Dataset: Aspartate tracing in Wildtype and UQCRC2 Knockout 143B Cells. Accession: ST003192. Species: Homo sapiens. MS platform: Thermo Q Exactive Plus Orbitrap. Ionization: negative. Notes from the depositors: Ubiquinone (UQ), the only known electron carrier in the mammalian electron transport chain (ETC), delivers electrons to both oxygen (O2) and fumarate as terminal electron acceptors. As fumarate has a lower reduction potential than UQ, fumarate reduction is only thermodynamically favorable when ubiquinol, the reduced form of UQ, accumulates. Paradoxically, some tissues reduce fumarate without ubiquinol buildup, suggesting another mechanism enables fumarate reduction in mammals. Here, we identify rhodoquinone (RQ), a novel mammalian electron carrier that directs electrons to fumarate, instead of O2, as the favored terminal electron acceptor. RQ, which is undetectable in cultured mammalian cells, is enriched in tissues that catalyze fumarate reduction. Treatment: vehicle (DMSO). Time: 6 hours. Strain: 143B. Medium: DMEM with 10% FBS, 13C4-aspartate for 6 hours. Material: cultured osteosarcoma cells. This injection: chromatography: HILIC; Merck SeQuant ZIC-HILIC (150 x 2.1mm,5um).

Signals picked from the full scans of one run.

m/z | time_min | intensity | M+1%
117.927 | 14.21 | 4.8e5 | -
76.969 | 14.21 | 3.8e5 | -
78.958 | 14.21 | 3.5e5 | -
96.968 | 14.26 | 3.7e5 | -
116.070 | 14.26 | 2.3e5 | -
117.927 | 14.28 | 4.9e5 | -
166.053 | 14.31 | 8.2e5 | -
134.893 | 14.33 | 4.7e5 | -
96.968 | 14.36 | 3.6e5 | -
76.969 | 14.38 | 3.8e5 | -
129.054 | 14.41 | 2.8e5 | -
93.033 | 14.43 | 3.2e6 | -
78.958 | 14.45 | 3.4e5 | -
166.053 | 14.48 | 8.2e5 | -
117.927 | 14.55 | 5.0e5 | -
130.086 | 14.55 | 4.7e5 | -
116.070 | 14.55 | 2.3e5 | -
166.053 | 14.58 | 8.3e5 | -
106.040 | 14.60 | 1.1e6 | -
134.893 | 14.60 | 4.7e5 | -
76.969 | 14.60 | 3.9e5 | -
96.968 | 14.60 | 3.6e5 | -
107.035 | 14.60 | 3.6e5 | -
121.039 | 14.62 | 3.1e5 | -
96.968 | 14.67 | 3.4e5 | -
93.033 | 14.70 | 3.0e6 | -
94.992 | 14.70 | 2.3e5 | -
76.969 | 14.75 | 3.8e5 | -
134.893 | 14.77 | 5.1e5 | -
117.927 | 14.79 | 5.3e5 | -
166.053 | 14.87 | 8.0e5 | -
76.969 | 14.87 | 3.8e5 | -
93.033 | 14.94 | 3.0e6 | -
117.927 | 14.94 | 5.5e5 | -
109.039 | 14.97 | 3.6e5 | 6
106.040 | 14.99 | 1.2e6 | 7
134.893 | 14.99 | 5.3e5 | -
130.086 | 14.99 | 4.5e5 | -
96.968 | 14.99 | 3.4e5 | -
128.034 | 14.99 | 3.4e5 | -
129.054 | 14.99 | 2.9e5 | 9
166.053 | 15.04 | 8.3e5 | -
94.992 | 15.04 | 2.9e5 | -
93.033 | 15.06 | 3.1e6 | -
117.927 | 15.06 | 5.6e5 | -
101.059 | 15.06 | 3.7e5 | -
115.039 | 15.06 | 2.5e5 | -
141.091 | 15.06 | 2.2e5 | -
89.023 | 15.09 | 3.4e5 | -
76.969 | 15.14 | 3.5e5 | -
117.927 | 15.16 | 5.9e5 | -
93.033 | 15.18 | 3.1e6 | -
106.040 | 15.21 | 1.4e6 | -
166.053 | 15.21 | 8.1e5 | -
107.035 | 15.21 | 4.9e5 | -
134.893 | 15.23 | 4.8e5 | -
109.039 | 15.23 | 4.4e5 | -
83.024 | 15.23 | 2.8e5 | -
122.035 | 15.23 | 2.1e5 | -
96.968 | 15.26 | 3.1e5 | -
128.034 | 15.33 | 3.0e5 | -
117.927 | 15.35 | 5.6e5 | -
76.969 | 15.40 | 3.7e5 | -
117.927 | 15.45 | 5.8e5 | -
107.035 | 15.50 | 5.9e5 | -
134.893 | 15.50 | 5.1e5 | -
96.968 | 15.50 | 2.9e5 | -
93.033 | 15.52 | 3.1e6 | -
109.039 | 15.52 | 4.7e5 | -
145.051 | 15.52 | 2.2e5 | -
122.035 | 15.52 | 2.1e5 | -
148.050 | 15.52 | 2.1e5 | -
134.035 | 15.52 | 2.0e5 | -
93.033 | 15.72 | 3.0e6 | -
166.053 | 15.74 | 7.9e5 | -
76.969 | 15.74 | 3.4e5 | -
96.968 | 15.79 | 2.8e5 | -
129.054 | 15.82 | 3.1e5 | -
93.033 | 15.86 | 3.1e6 | -
166.053 | 15.89 | 8.0e5 | -
117.927 | 15.89 | 6.8e5 | -
76.969 | 15.91 | 3.4e5 | -
101.023 | 15.94 | 2.1e5 | -
134.893 | 15.96 | 5.1e5 | -
109.039 | 15.96 | 5.0e5 | -
130.086 | 15.96 | 4.0e5 | -
128.034 | 15.96 | 3.1e5 | -
122.035 | 15.96 | 2.8e5 | -
145.051 | 15.96 | 2.3e5 | -
98.023 | 15.96 | 2.2e5 | -
93.033 | 15.99 | 3.1e6 | -
166.053 | 16.03 | 8.2e5 | -
107.035 | 16.06 | 6.1e5 | -
134.893 | 16.06 | 5.9e5 | -
130.086 | 16.11 | 3.5e5 | -
129.054 | 16.16 | 3.2e5 | -
93.033 | 16.18 | 3.0e6 | -
76.969 | 16.25 | 3.6e5 | -
134.893 | 16.28 | 5.3e5 | -
93.033 | 16.42 | 3.1e6 | -
